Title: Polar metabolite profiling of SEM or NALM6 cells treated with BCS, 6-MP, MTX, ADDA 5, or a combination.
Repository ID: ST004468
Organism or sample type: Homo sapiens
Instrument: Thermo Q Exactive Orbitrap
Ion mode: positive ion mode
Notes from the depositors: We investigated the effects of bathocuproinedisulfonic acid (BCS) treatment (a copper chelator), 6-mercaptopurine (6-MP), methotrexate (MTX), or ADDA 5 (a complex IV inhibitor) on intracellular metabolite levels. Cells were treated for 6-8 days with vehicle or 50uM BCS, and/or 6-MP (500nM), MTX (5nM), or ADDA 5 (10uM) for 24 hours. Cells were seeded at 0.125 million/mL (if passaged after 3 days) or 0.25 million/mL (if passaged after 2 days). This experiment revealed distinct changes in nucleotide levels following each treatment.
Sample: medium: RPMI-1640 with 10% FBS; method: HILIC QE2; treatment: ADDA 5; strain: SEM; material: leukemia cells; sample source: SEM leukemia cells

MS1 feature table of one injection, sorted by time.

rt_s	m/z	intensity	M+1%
1129	582.339	2.7e5	-
1129	624.329	2.7e5	-
1129	719.302	2.6e5	-
1129	923.682	2.4e5	-
1129	805.759	2.4e5	-
1129	646.312	2.1e5	-
1129	82.089	1.6e5	-
1129	86.974	1.2e5	-
1130	954.683	9.7e5	-
1130	601.847	7.8e5	-
1130	554.813	7.6e5	-
1130	897.755	6.4e5	-
1130	946.791	4.5e5	-
1130	519.822	4.5e5	-
1130	981.736	4.3e5	-
1130	970.744	4.2e5	-
1130	762.763	3.9e5	-
1130	311.218	3.6e5	-
1130	773.753	2.3e5	-
1130	542.321	2.2e5	106
1130	112.112	2.2e5	-
1131	128.945	7.8e5	-
1131	340.903	7.2e5	-
1131	855.763	6.2e5	-
1131	477.845	6.2e5	-
1131	128.963	5.7e5	-
1131	356.912	3.5e5	-
1131	509.347	3.2e5	-
1131	77.643	2.1e5	-
1131	896.283	2.1e5	-
1131	274.788	2.1e5	-
1131	357.907	2.0e5	-
1131	75.199	1.7e5	-
1133	128.914	1.1e6	-
1133	539.847	1.1e6	-
1133	234.930	9.8e5	-
1133	709.782	5.4e5	-
1133	119.085	4.8e5	-
1133	976.664	4.7e5	-
1133	615.812	4.5e5	-
